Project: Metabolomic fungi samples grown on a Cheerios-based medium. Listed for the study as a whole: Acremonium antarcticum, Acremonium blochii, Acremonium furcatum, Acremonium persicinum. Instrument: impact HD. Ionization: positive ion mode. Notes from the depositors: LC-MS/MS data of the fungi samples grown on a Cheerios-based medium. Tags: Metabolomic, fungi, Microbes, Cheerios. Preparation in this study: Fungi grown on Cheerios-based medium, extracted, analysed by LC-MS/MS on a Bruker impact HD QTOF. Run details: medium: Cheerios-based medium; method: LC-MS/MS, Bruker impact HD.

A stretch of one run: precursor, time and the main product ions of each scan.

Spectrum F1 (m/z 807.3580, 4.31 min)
Product m/z & Relative intensity \\
97.065 & 21 \\
115.075 & 14 \\
121.064 & 43 \\
157.099 & 14 \\
159.045 & 15 \\
159.081 & 11 \\
187.075 & 15 \\
189.051 & 10 \\
197.079 & 10 \\
199.111 & 12 \\
209.100 & 11 \\
241.122 & 15 \\
257.083 & 12 \\
259.062 & 13 \\
315.138 & 11 \\
333.147 & 11 \\
349.144 & 19 \\
351.158 & 20 \\
369.180 & 19 \\
385.159 & 11 \\
387.179 & 27 \\
403.177 & 80 \\
404.180 & 22 \\
405.190 & 100 \\
406.194 & 19 \\
421.190 & 12 \\
457.188 & 17 \\
458.191 & 15 \\

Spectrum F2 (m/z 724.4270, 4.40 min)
Product m/z & Relative intensity \\
100.112 & 14 \\
134.095 & 44 \\
188.106 & 36 \\
189.111 & 4 \\
216.101 & 94 \\
217.104 & 16 \\
220.095 & 7 \\
224.163 & 7 \\
231.169 & 8 \\
371.230 & 10 \\
381.181 & 100 \\
382.183 & 24 \\
411.213 & 4 \\
494.265 & 13 \\
508.284 & 6 \\
621.364 & 41 \\
622.368 & 12 \\

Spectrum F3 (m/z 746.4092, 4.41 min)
Product m/z & Relative intensity \\
123.038 & 6 \\
123.080 & 6 \\
181.050 & 5 \\
181.085 & 5 \\
209.079 & 7 \\
237.111 & 6 \\
251.126 & 7 \\
255.119 & 7 \\
267.120 & 6 \\
371.220 & 48 \\
372.223 & 8 \\
398.238 & 27 \\
399.245 & 7 \\
403.160 & 10 \\
411.215 & 8 \\
420.191 & 13 \\
421.174 & 6 \\
534.257 & 92 \\
535.259 & 24 \\
545.285 & 5 \\
599.356 & 26 \\
643.346 & 100 \\
644.345 & 32 \\
645.353 & 7 \\
661.357 & 64 \\
662.361 & 22 \\
663.367 & 5 \\
746.408 & 48 \\

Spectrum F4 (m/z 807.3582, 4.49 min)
Product m/z & Relative intensity \\
97.063 & 12 \\
121.065 & 41 \\
133.064 & 9 \\
157.086 & 8 \\
187.075 & 19 \\
195.098 & 9 \\
197.076 & 9 \\
199.112 & 9 \\
211.077 & 9 \\
227.105 & 8 \\
237.105 & 11 \\
239.108 & 11 \\
259.099 & 9 \\
263.105 & 9 \\
265.122 & 9 \\
303.122 & 11 \\
349.147 & 10 \\
351.162 & 27 \\
367.153 & 9 \\
369.169 & 24 \\
387.178 & 21 \\
389.192 & 9 \\
403.178 & 77 \\
404.182 & 17 \\
405.191 & 100 \\
406.194 & 19 \\
421.186 & 9 \\
443.221 & 9 \\

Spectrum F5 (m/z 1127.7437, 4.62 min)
Product m/z & Relative intensity \\
81.069 & 1 \\
111.079 & 1 \\
119.085 & 1 \\
123.080 & 1 \\
135.116 & 1 \\
136.118 & 1 \\
137.055 & 1 \\
139.074 & 1 \\
163.147 & 1 \\
164.150 & 1 \\
179.105 & 1 \\
191.178 & 1 \\
197.080 & 1 \\
203.179 & 1 \\
211.089 & 1 \\
237.109 & 1 \\
259.239 & 1 \\
269.139 & 1 \\
273.122 & 1 \\
482.326 & 1 \\
519.455 & 1 \\
612.550 & 1 \\
613.573 & 2 \\
614.577 & 1 \\
905.674 & 2 \\
965.692 & 1 \\
1125.728 & 2 \\
1127.741 & 100 \\

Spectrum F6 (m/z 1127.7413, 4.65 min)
Product m/z & Relative intensity \\
95.084 & 1 \\
121.099 & 1 \\
149.131 & 1 \\
205.072 & 1 \\
271.245 & 1 \\
371.293 & 1 \\
452.318 & 1 \\
461.320 & 1 \\
572.356 & 1 \\
573.362 & 1 \\
613.573 & 2 \\
614.576 & 2 \\
905.661 & 1 \\
906.658 & 1 \\
1124.744 & 1 \\
1125.240 & 1 \\
1125.728 & 1 \\
1127.743 & 100 \\

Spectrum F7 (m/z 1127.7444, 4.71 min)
Product m/z & Relative intensity \\
97.067 & 5 \\
121.102 & 4 \\
123.081 & 5 \\
137.058 & 5 \\
163.147 & 8 \\
173.133 & 7 \\
175.147 & 6 \\
197.076 & 6 \\
209.077 & 4 \\
211.096 & 5 \\
223.091 & 5 \\
231.203 & 5 \\
247.246 & 5 \\
255.120 & 4 \\
341.167 & 5 \\
416.180 & 4 \\
437.224 & 4 \\
506.253 & 5 \\
599.298 & 5 \\
611.566 & 6 \\
613.578 & 4 \\
744.396 & 4 \\
1125.565 & 4 \\
1125.723 & 55 \\
1127.744 & 100 \\

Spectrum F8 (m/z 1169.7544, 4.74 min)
Product m/z & Relative intensity \\
123.115 & 6 \\
209.074 & 2 \\
217.199 & 2 \\
291.157 & 2 \\
354.327 & 2 \\
388.184 & 2 \\
395.378 & 2 \\
403.176 & 3 \\
427.218 & 2 \\
441.225 & 2 \\
543.279 & 2 \\
579.849 & 3 \\
613.574 & 2 \\
614.566 & 2 \\
615.589 & 2 \\
947.678 & 4 \\
1166.730 & 2 \\
1167.727 & 3 \\
1169.754 & 100 \\

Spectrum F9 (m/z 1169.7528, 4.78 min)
Product m/z & Relative intensity \\
95.086 & 1 \\
109.100 & 1 \\
145.062 & 1 \\
147.117 & 1 \\
149.132 & 1 \\
163.146 & 1 \\
177.163 & 1 \\
178.092 & 1 \\
184.072 & 1 \\
197.077 & 1 \\
203.175 & 1 \\
205.189 & 1 \\
209.080 & 1 \\
253.112 & 1 \\
313.195 & 1 \\
335.187 & 1 \\
341.320 & 1 \\
482.831 & 1 \\
614.578 & 3 \\
615.583 & 2 \\
616.577 & 1 \\
632.583 & 1 \\
701.365 & 1 \\
947.681 & 2 \\
948.704 & 1 \\
1167.246 & 1 \\
1167.728 & 2 \\
1169.754 & 100 \\

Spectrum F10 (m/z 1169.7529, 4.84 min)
Product m/z & Relative intensity \\
109.101 & 1 \\
121.099 & 1 \\
161.134 & 1 \\
231.212 & 1 \\
245.065 & 1 \\
593.868 & 1 \\
613.568 & 1 \\
614.573 & 2 \\
615.578 & 1 \\
947.681 & 2 \\
948.687 & 1 \\
1167.734 & 1 \\
1169.752 & 100 \\

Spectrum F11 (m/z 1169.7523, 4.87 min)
Product m/z & Relative intensity \\
93.072 & 2 \\
95.080 & 2 \\
109.100 & 4 \\
122.104 & 2 \\
137.129 & 2 \\
187.070 & 2 \\
191.180 & 2 \\
193.080 & 2 \\
223.095 & 3 \\
249.104 & 2 \\
269.135 & 2 \\
360.176 & 2 \\
385.161 & 2 \\
387.192 & 2 \\
613.567 & 2 \\
614.577 & 3 \\
947.691 & 2 \\
1167.728 & 20 \\
1169.753 & 100 \\

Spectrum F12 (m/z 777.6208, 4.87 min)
Product m/z & Relative intensity \\
95.082 & 2 \\
109.062 & 3 \\
123.040 & 6 \\
123.081 & 5 \\
137.059 & 5 \\
137.100 & 3 \\
151.111 & 4 \\
157.087 & 2 \\
169.084 & 3 \\
181.081 & 4 \\
193.082 & 4 \\
197.076 & 2 \\
209.080 & 4 \\
221.112 & 3 \\
253.139 & 2 \\
255.121 & 5 \\
283.115 & 4 \\
321.125 & 3 \\
329.159 & 3 \\
341.151 & 5 \\
349.199 & 3 \\
351.179 & 3 \\
367.176 & 2 \\
370.169 & 3 \\
670.304 & 3 \\
757.323 & 5 \\
775.602 & 3 \\
777.620 & 100 \\

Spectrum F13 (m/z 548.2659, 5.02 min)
Product m/z & Relative intensity \\
95.085 & 5 \\
109.100 & 10 \\
111.080 & 5 \\
187.077 & 7 \\
189.163 & 14 \\
190.169 & 5 \\
191.181 & 12 \\
280.062 & 7 \\
298.071 & 100 \\
299.075 & 14 \\
310.072 & 8 \\
319.229 & 5 \\
322.068 & 9 \\
336.086 & 46 \\
337.087 & 13 \\
338.100 & 21 \\
350.103 & 16 \\
351.108 & 7 \\
364.120 & 10 \\
376.117 & 6 \\
378.139 & 9 \\
420.182 & 5 \\
470.230 & 36 \\
471.238 & 15 \\
472.241 & 5 \\
488.246 & 48 \\
489.249 & 14 \\
548.266 & 14 \\

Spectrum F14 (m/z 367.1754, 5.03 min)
Product m/z & Relative intensity \\
93.071 & 8 \\
95.087 & 8 \\
116.107 & 11 \\
123.040 & 21 \\
123.079 & 25 \\
125.060 & 6 \\
137.055 & 8 \\
137.093 & 7 \\
138.018 & 100 \\
138.091 & 18 \\
139.021 & 9 \\
139.092 & 12 \\
155.068 & 6 \\
163.042 & 9 \\
163.069 & 8 \\
181.083 & 9 \\
209.077 & 10 \\
223.094 & 8 \\
224.091 & 18 \\
234.077 & 8 \\
234.114 & 37 \\
237.108 & 14 \\
242.103 & 26 \\
283.262 & 17 \\
309.165 & 9 \\
316.217 & 7 \\
320.203 & 6 \\
365.192 & 7 \\

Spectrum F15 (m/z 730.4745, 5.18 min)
Product m/z & Relative intensity \\
95.089 & 8 \\
111.081 & 8 \\
123.042 & 15 \\
137.058 & 22 \\
139.075 & 9 \\
139.115 & 8 \\
179.067 & 10 \\
181.083 & 22 \\
193.086 & 12 \\
195.100 & 14 \\
209.078 & 15 \\
210.081 & 8 \\
221.111 & 8 \\
237.105 & 10 \\
251.086 & 11 \\
253.105 & 14 \\
255.121 & 13 \\
267.117 & 7 \\
309.165 & 8 \\
311.147 & 13 \\
323.150 & 11 \\
341.161 & 7 \\
353.192 & 8 \\
365.282 & 16 \\
385.185 & 10 \\
401.172 & 9 \\
442.222 & 7 \\
728.400 & 100 \\

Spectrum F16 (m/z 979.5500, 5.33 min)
Product m/z & Relative intensity \\
199.107 & 22 \\
231.151 & 16 \\
259.143 & 11 \\
261.122 & 14 \\
318.177 & 9 \\
334.178 & 100 \\
335.181 & 26 \\
346.175 & 47 \\
347.178 & 14 \\
360.192 & 49 \\
361.198 & 11 \\
397.243 & 15 \\
445.245 & 91 \\
446.249 & 26 \\
457.248 & 16 \\
468.282 & 10 \\
516.283 & 20 \\
539.317 & 16 \\
540.326 & 7 \\
542.299 & 33 \\
543.300 & 13 \\
601.340 & 8 \\
638.386 & 31 \\
639.388 & 11 \\
756.426 & 12 \\
757.428 & 7 \\
841.483 & 17 \\
842.486 & 11 \\

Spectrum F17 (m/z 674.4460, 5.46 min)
Product m/z & Relative intensity \\
97.063 & 2 \\
123.038 & 2 \\
123.080 & 4 \\
137.056 & 4 \\
177.090 & 1 \\
181.086 & 5 \\
195.101 & 2 \\
197.079 & 4 \\
209.080 & 3 \\
223.092 & 2 \\
225.116 & 1 \\
237.108 & 2 \\
253.104 & 2 \\
255.119 & 2 \\
283.117 & 1 \\
323.147 & 2 \\
337.166 & 1 \\
341.155 & 2 \\
343.172 & 1 \\
353.162 & 2 \\
385.184 & 2 \\
403.202 & 2 \\
518.351 & 3 \\
544.388 & 1 \\
588.418 & 2 \\
589.394 & 18 \\
590.396 & 6 \\
674.446 & 100 \\

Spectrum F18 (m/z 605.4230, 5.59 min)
Product m/z & Relative intensity \\
123.041 & 8 \\
123.079 & 5 \\
131.071 & 3 \\
137.057 & 4 \\
137.096 & 4 \\
179.105 & 4 \\
183.062 & 3 \\
195.100 & 3 \\
197.074 & 7 \\
221.113 & 5 \\
237.109 & 4 \\
253.102 & 6 \\
269.132 & 4 \\
275.161 & 3 \\
295.149 & 4 \\
296.156 & 3 \\
305.143 & 6 \\
311.147 & 7 \\
323.149 & 4 \\
329.155 & 7 \\
335.219 & 3 \\
339.178 & 3 \\
345.145 & 3 \\
361.273 & 4 \\
363.178 & 4 \\
603.306 & 4 \\
603.354 & 3 \\
605.422 & 100 \\

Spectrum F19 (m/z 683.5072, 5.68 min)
Product m/z & Relative intensity \\
123.042 & 100 \\
123.080 & 23 \\
137.057 & 45 \\
163.072 & 25 \\
165.052 & 22 \\
181.087 & 52 \\
195.097 & 59 \\
197.081 & 31 \\
207.100 & 46 \\
209.075 & 35 \\
211.098 & 28 \\
223.095 & 41 \\
235.099 & 22 \\
237.109 & 48 \\
251.120 & 22 \\
253.138 & 31 \\
267.122 & 26 \\
283.120 & 29 \\
295.150 & 31 \\
311.146 & 22 \\
325.163 & 21 \\
341.157 & 25 \\
353.152 & 22 \\
353.201 & 23 \\
365.279 & 40 \\
383.174 & 40 \\
518.347 & 24 \\
589.394 & 84 \\

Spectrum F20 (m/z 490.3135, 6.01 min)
Product m/z & Relative intensity \\
97.064 & 2 \\
123.040 & 2 \\
123.080 & 3 \\
137.061 & 2 \\
159.079 & 1 \\
159.117 & 1 \\
169.100 & 1 \\
175.109 & 1 \\
179.070 & 2 \\
181.083 & 1 \\
197.077 & 1 \\
255.123 & 1 \\
277.142 & 1 \\
345.170 & 1 \\
431.344 & 1 \\
432.233 & 3 \\
434.255 & 7 \\
435.255 & 2 \\
487.360 & 6 \\
488.299 & 23 \\
488.369 & 6 \\
490.313 & 100 \\

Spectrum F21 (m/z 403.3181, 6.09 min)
Product m/z & Relative intensity \\
109.101 & 5 \\
111.044 & 3 \\
113.062 & 5 \\
123.040 & 7 \\
123.079 & 10 \\
125.059 & 7 \\
137.057 & 7 \\
151.072 & 4 \\
167.072 & 3 \\
189.162 & 4 \\
197.077 & 7 \\
225.072 & 6 \\
255.122 & 11 \\
269.133 & 4 \\
297.135 & 4 \\
313.166 & 3 \\
329.161 & 3 \\
347.192 & 4 \\
403.319 & 100 \\

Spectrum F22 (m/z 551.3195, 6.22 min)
Product m/z & Relative intensity \\
109.099 & 6 \\
113.061 & 7 \\
123.041 & 13 \\
123.078 & 8 \\
137.058 & 9 \\
137.098 & 6 \\
139.074 & 6 \\
179.069 & 5 \\
179.104 & 6 \\
181.084 & 8 \\
195.101 & 6 \\
197.079 & 9 \\
209.075 & 9 \\
221.118 & 8 \\
235.129 & 7 \\
237.110 & 10 \\
253.102 & 7 \\
263.120 & 5 \\
267.123 & 7 \\
279.120 & 8 \\
295.111 & 7 \\
295.146 & 5 \\
307.148 & 5 \\
309.169 & 7 \\
351.179 & 5 \\
495.259 & 12 \\
549.347 & 6 \\
551.320 & 100 \\

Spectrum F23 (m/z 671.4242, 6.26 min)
Product m/z & Relative intensity \\
123.041 & 2 \\
151.072 & 3 \\
360.215 & 49 \\
361.217 & 9 \\
407.241 & 46 \\
408.245 & 12 \\
409.246 & 2 \\
615.360 & 6 \\
669.406 & 2 \\
671.425 & 100 \\

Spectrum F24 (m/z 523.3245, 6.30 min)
Product m/z & Relative intensity \\
465.244 & 9 \\
521.309 & 90 \\
523.325 & 100 \\

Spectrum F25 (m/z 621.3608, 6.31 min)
Product m/z & Relative intensity \\
99.043 & 17 \\
123.041 & 42 \\
123.081 & 16 \\
137.059 & 24 \\
193.086 & 11 \\
195.098 & 13 \\
197.078 & 13 \\
209.079 & 10 \\
255.121 & 12 \\
263.160 & 11 \\
267.121 & 11 \\
281.135 & 11 \\
313.164 & 14 \\
321.164 & 13 \\
329.157 & 15 \\
341.158 & 12 \\
351.179 & 11 \\
415.970 & 11 \\
455.981 & 16 \\
475.994 & 14 \\
477.988 & 18 \\
521.311 & 12 \\
540.012 & 41 \\
558.022 & 16 \\
618.351 & 18 \\
619.319 & 13 \\
619.447 & 38 \\
621.362 & 100 \\

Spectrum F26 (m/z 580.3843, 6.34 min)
Product m/z & Relative intensity \\
123.041 & 13 \\
123.081 & 6 \\
179.033 & 16 \\
179.068 & 7 \\
181.080 & 7 \\
197.080 & 7 \\
202.122 & 7 \\
206.082 & 8 \\
223.092 & 11 \\
224.091 & 7 \\
230.117 & 100 \\
231.120 & 11 \\
232.132 & 21 \\
246.109 & 6 \\
274.106 & 13 \\
276.125 & 43 \\
277.128 & 10 \\
293.172 & 9 \\
294.136 & 6 \\
295.152 & 9 \\
302.101 & 15 \\
311.146 & 7 \\
320.113 & 8 \\
322.128 & 10 \\
323.144 & 7 \\
332.189 & 6 \\
349.156 & 6 \\
376.178 & 9 \\

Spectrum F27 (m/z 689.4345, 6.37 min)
Product m/z & Relative intensity \\
123.041 & 37 \\
137.056 & 32 \\
172.075 & 13 \\
177.087 & 14 \\
179.103 & 13 \\
181.085 & 21 \\
195.099 & 14 \\
197.076 & 13 \\
209.080 & 16 \\
221.111 & 12 \\
237.109 & 34 \\
251.107 & 16 \\
253.104 & 14 \\
255.120 & 27 \\
267.121 & 14 \\
307.095 & 15 \\
325.175 & 15 \\
329.156 & 37 \\
351.152 & 13 \\
353.174 & 21 \\
369.185 & 20 \\
381.172 & 18 \\
385.188 & 19 \\
408.249 & 14 \\
413.175 & 12 \\
633.370 & 15 \\
686.430 & 31 \\
689.435 & 100 \\

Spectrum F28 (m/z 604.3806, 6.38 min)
Product m/z & Relative intensity \\
123.042 & 11 \\
137.057 & 16 \\
181.083 & 19 \\
183.063 & 11 \\
197.079 & 15 \\
205.082 & 10 \\
211.094 & 10 \\
223.093 & 8 \\
223.130 & 10 \\
237.108 & 10 \\
253.106 & 9 \\
255.121 & 15 \\
267.117 & 8 \\
279.158 & 22 \\
280.158 & 8 \\
283.115 & 14 \\
307.152 & 10 \\
325.165 & 10 \\
329.158 & 15 \\
341.160 & 9 \\
353.176 & 10 \\
369.193 & 10 \\
385.182 & 8 \\
407.245 & 12 \\
548.335 & 10 \\
601.438 & 20 \\
602.370 & 54 \\
604.379 & 100 \\

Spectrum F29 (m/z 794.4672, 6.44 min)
Product m/z & Relative intensity \\
123.042 & 30 \\
123.080 & 14 \\
138.064 & 14 \\
181.081 & 23 \\
197.080 & 32 \\
209.079 & 12 \\
211.095 & 19 \\
237.112 & 13 \\
253.102 & 14 \\
255.121 & 13 \\
266.151 & 16 \\
267.122 & 14 \\
271.119 & 12 \\
279.158 & 28 \\
280.163 & 18 \\
295.153 & 22 \\
309.171 & 13 \\
341.157 & 15 \\
381.192 & 16 \\
397.182 & 16 \\
407.243 & 100 \\
408.245 & 25 \\
415.195 & 13 \\
423.236 & 42 \\
535.325 & 54 \\
536.321 & 18 \\
760.459 & 21 \\
792.486 & 27 \\

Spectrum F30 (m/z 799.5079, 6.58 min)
Product m/z & Relative intensity \\
123.041 & 4 \\
137.056 & 3 \\
181.083 & 4 \\
184.073 & 5 \\
195.098 & 2 \\
197.078 & 3 \\
209.079 & 4 \\
237.114 & 2 \\
251.125 & 1 \\
253.106 & 1 \\
267.119 & 1 \\
279.157 & 15 \\
280.164 & 2 \\
295.155 & 1 \\
360.214 & 2 \\
385.184 & 2 \\
407.241 & 7 \\
408.245 & 1 \\
429.206 & 3 \\
430.208 & 2 \\
488.295 & 3 \\
504.276 & 1 \\
578.350 & 2 \\
663.406 & 16 \\
664.414 & 5 \\
743.445 & 4 \\
797.491 & 3 \\
799.508 & 100 \\

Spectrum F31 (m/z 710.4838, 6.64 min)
Product m/z & Relative intensity \\
256.133 & 17 \\
260.128 & 13 \\
274.143 & 10 \\
284.128 & 81 \\
285.131 & 14 \\
286.144 & 51 \\
302.139 & 66 \\
303.141 & 15 \\
304.153 & 20 \\
312.123 & 30 \\
314.139 & 25 \\
330.134 & 100 \\
331.136 & 18 \\
332.149 & 20 \\
348.144 & 65 \\
349.146 & 15 \\
358.129 & 30 \\
358.201 & 22 \\
374.124 & 18 \\
376.140 & 99 \\
377.143 & 21 \\
386.197 & 44 \\
387.199 & 14 \\
394.151 & 21 \\
404.208 & 27 \\
450.214 & 14 \\
460.270 & 10 \\
506.277 & 10 \\

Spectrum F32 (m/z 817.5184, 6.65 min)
Product m/z & Relative intensity \\
123.042 & 2 \\
137.058 & 1 \\
179.068 & 1 \\
181.083 & 1 \\
195.099 & 1 \\
197.076 & 1 \\
209.076 & 1 \\
253.103 & 1 \\
255.120 & 1 \\
271.111 & 1 \\
283.121 & 1 \\
311.146 & 1 \\
645.404 & 1 \\
646.407 & 1 \\
674.390 & 1 \\
732.463 & 2 \\
733.474 & 1 \\
761.458 & 2 \\
762.461 & 1 \\
763.466 & 1 \\
814.519 & 1 \\
817.518 & 100 \\

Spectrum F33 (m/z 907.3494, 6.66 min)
Product m/z & Relative intensity \\
123.040 & 2 \\
137.057 & 1 \\
181.091 & 1 \\
193.085 & 1 \\
195.099 & 1 \\
209.080 & 2 \\
237.109 & 1 \\
239.087 & 1 \\
255.123 & 1 \\
267.120 & 1 \\
295.151 & 1 \\
323.146 & 1 \\
341.157 & 1 \\
357.157 & 1 \\
367.217 & 1 \\
369.186 & 1 \\
386.189 & 1 \\
407.241 & 2 \\
408.243 & 1 \\
488.295 & 1 \\
649.391 & 1 \\
651.411 & 6 \\
652.411 & 2 \\
653.415 & 1 \\
903.547 & 1 \\
904.563 & 1 \\
905.621 & 1 \\
907.351 & 100 \\

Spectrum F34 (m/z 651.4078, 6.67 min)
Product m/z & Relative intensity \\
279.156 & 3 \\
521.270 & 2 \\
593.330 & 3 \\
595.344 & 6 \\
596.349 & 2 \\
649.392 & 36 \\
651.408 & 100 \\

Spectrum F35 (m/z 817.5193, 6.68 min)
Product m/z & Relative intensity \\
123.042 & 3 \\
137.055 & 3 \\
165.053 & 1 \\
195.099 & 3 \\
209.077 & 2 \\
237.108 & 3 \\
251.127 & 1 \\
253.107 & 2 \\
255.125 & 1 \\
281.136 & 1 \\
283.112 & 2 \\
351.177 & 1 \\
369.196 & 1 \\
383.207 & 1 \\
397.186 & 1 \\
407.240 & 1 \\
441.212 & 2 \\
443.228 & 1 \\
457.233 & 1 \\
459.216 & 1 \\
499.246 & 1 \\
645.403 & 1 \\
761.459 & 4 \\
813.545 & 1 \\
814.526 & 2 \\
815.467 & 1 \\
815.524 & 1 \\
817.517 & 100 \\

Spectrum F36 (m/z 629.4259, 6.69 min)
Product m/z & Relative intensity \\
123.040 & 46 \\
137.057 & 31 \\
161.057 & 33 \\
175.074 & 36 \\
181.084 & 59 \\
183.061 & 16 \\
195.098 & 19 \\
197.080 & 33 \\
203.070 & 61 \\
209.078 & 40 \\
221.081 & 36 \\
237.110 & 19 \\
239.091 & 16 \\
249.076 & 20 \\
253.107 & 22 \\
255.122 & 19 \\
277.144 & 100 \\
295.154 & 30 \\
305.139 & 52 \\
313.158 & 16 \\
323.154 & 24 \\
325.163 & 16 \\
329.157 & 28 \\
351.216 & 23 \\
369.189 & 19 \\
379.214 & 37 \\
627.387 & 17 \\
627.496 & 19 \\

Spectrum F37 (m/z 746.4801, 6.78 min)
Product m/z & Relative intensity \\
123.041 & 7 \\
137.057 & 6 \\
195.099 & 5 \\
209.077 & 5 \\
255.120 & 5 \\
663.405 & 7 \\
688.394 & 5 \\
690.417 & 4 \\
744.464 & 100 \\
746.479 & 72 \\

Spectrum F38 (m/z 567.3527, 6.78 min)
Product m/z & Relative intensity \\
123.041 & 24 \\
137.057 & 14 \\
159.079 & 13 \\
173.059 & 24 \\
181.085 & 18 \\
187.075 & 64 \\
193.082 & 15 \\
197.080 & 18 \\
205.085 & 42 \\
209.076 & 21 \\
215.070 & 82 \\
217.084 & 13 \\
219.065 & 19 \\
233.081 & 59 \\
235.095 & 18 \\
237.109 & 15 \\
243.065 & 32 \\
261.073 & 33 \\
261.146 & 31 \\
262.081 & 14 \\
267.119 & 20 \\
275.130 & 39 \\
289.143 & 100 \\
290.146 & 24 \\
307.081 & 14 \\
317.138 & 72 \\
318.138 & 15 \\
323.146 & 14 \\

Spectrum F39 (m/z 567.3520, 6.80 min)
Product m/z & Relative intensity \\
123.041 & 69 \\
163.074 & 23 \\
179.104 & 22 \\
181.085 & 29 \\
187.075 & 36 \\
191.070 & 24 \\
193.081 & 22 \\
197.079 & 31 \\
205.087 & 26 \\
209.078 & 73 \\
215.069 & 100 \\
223.093 & 25 \\
233.080 & 50 \\
235.129 & 24 \\
237.110 & 45 \\
251.091 & 23 \\
251.126 & 30 \\
255.121 & 24 \\
261.078 & 26 \\
261.149 & 29 \\
263.121 & 22 \\
267.119 & 25 \\
289.144 & 63 \\
290.145 & 24 \\
309.170 & 21 \\
317.140 & 31 \\
323.145 & 24 \\
565.297 & 24 \\

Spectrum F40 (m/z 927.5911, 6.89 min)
Product m/z & Relative intensity \\
91.038 & 1 \\
137.058 & 1 \\
151.073 & 4 \\
181.084 & 1 \\
195.102 & 1 \\
197.077 & 1 \\
209.077 & 1 \\
219.123 & 6 \\
223.093 & 1 \\
237.106 & 2 \\
253.104 & 1 \\
266.148 & 5 \\
269.136 & 1 \\
279.155 & 8 \\
280.159 & 1 \\
291.145 & 1 \\
347.206 & 3 \\
360.215 & 1 \\
407.239 & 13 \\
408.243 & 4 \\
409.247 & 1 \\
488.299 & 2 \\
501.223 & 1 \\
616.381 & 13 \\
617.388 & 6 \\
663.406 & 6 \\
664.410 & 1 \\
927.591 & 100 \\

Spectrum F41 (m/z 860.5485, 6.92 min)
Product m/z & Relative intensity \\
123.041 & 1 \\
197.077 & 1 \\
804.486 & 3 \\
805.483 & 1 \\
858.533 & 10 \\
860.549 & 100 \\

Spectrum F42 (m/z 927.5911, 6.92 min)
Product m/z & Relative intensity \\
123.042 & 2 \\
137.059 & 1 \\
151.071 & 4 \\
195.100 & 2 \\
219.124 & 5 \\
223.096 & 1 \\
235.126 & 1 \\
251.124 & 2 \\
253.102 & 2 \\
255.121 & 1 \\
266.149 & 5 \\
267.120 & 1 \\
279.154 & 7 \\
347.207 & 4 \\
360.217 & 3 \\
381.184 & 1 \\
407.239 & 20 \\
408.242 & 4 \\
453.212 & 1 \\
616.383 & 15 \\
617.383 & 4 \\
663.409 & 6 \\
664.414 & 2 \\
705.426 & 1 \\
706.434 & 2 \\
860.536 & 1 \\
925.611 & 2 \\
927.591 & 100 \\

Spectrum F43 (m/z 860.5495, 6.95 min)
Product m/z & Relative intensity \\
804.487 & 3 \\
805.490 & 1 \\
858.534 & 12 \\
860.549 & 100 \\

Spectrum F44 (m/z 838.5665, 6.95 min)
Product m/z & Relative intensity \\
310.147 & 8 \\
338.139 & 25 \\
340.153 & 9 \\
356.149 & 34 \\
358.164 & 9 \\
374.160 & 24 \\
384.144 & 50 \\
385.147 & 15 \\
402.155 & 100 \\
403.158 & 25 \\
412.212 & 12 \\
420.166 & 32 \\
421.165 & 8 \\
430.149 & 25 \\
430.226 & 8 \\
440.206 & 18 \\
448.161 & 42 \\
449.162 & 9 \\
458.217 & 46 \\
459.218 & 17 \\
476.231 & 9 \\
486.287 & 8 \\
504.224 & 24 \\
514.279 & 32 \\
515.280 & 12 \\
532.293 & 11 \\
578.297 & 9 \\
634.362 & 10 \\

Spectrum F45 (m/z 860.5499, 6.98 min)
Product m/z & Relative intensity \\
804.489 & 3 \\
858.534 & 60 \\
860.550 & 100 \\

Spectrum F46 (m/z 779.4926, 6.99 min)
Product m/z & Relative intensity \\
721.413 & 2 \\
723.429 & 4 \\
724.433 & 1 \\
777.477 & 28 \\
779.492 & 100 \\

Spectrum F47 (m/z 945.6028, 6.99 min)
Product m/z & Relative intensity \\
123.043 & 2 \\
137.058 & 1 \\
181.086 & 1 \\
193.083 & 1 \\
195.099 & 2 \\
197.077 & 2 \\
209.078 & 2 \\
223.095 & 1 \\
267.120 & 1 \\
311.146 & 1 \\
321.175 & 1 \\
345.160 & 1 \\
353.196 & 1 \\
385.188 & 1 \\
403.189 & 1 \\
407.239 & 2 \\
408.245 & 1 \\
453.215 & 1 \\
459.218 & 1 \\
471.234 & 1 \\
473.229 & 1 \\
616.386 & 1 \\
779.510 & 1 \\
889.549 & 1 \\
941.604 & 2 \\
942.610 & 4 \\
943.602 & 2 \\
945.603 & 100 \\

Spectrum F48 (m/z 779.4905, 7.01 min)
Product m/z & Relative intensity \\
721.412 & 5 \\
723.426 & 4 \\
777.476 & 82 \\
779.490 & 100 \\

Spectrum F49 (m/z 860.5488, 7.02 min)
Product m/z & Relative intensity \\
123.041 & 2 \\
137.056 & 2 \\
151.073 & 1 \\
179.068 & 1 \\
181.083 & 1 \\
195.098 & 1 \\
197.077 & 1 \\
209.077 & 1 \\
223.095 & 1 \\
235.130 & 1 \\
237.113 & 1 \\
251.096 & 1 \\
253.106 & 1 \\
266.149 & 1 \\
267.122 & 1 \\
279.159 & 1 \\
293.136 & 1 \\
295.149 & 1 \\
311.140 & 1 \\
341.157 & 1 \\
357.149 & 1 \\
413.175 & 1 \\
443.223 & 1 \\
459.218 & 1 \\
804.489 & 3 \\
805.496 & 1 \\
858.533 & 11 \\
860.549 & 100 \\

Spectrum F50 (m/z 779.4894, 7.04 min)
Product m/z & Relative intensity \\
649.351 & 1 \\
721.410 & 2 \\
723.426 & 5 \\
724.430 & 1 \\
777.475 & 25 \\
779.490 & 100 \\

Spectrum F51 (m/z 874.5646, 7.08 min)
Product m/z & Relative intensity \\
872.550 & 91 \\
874.564 & 100 \\
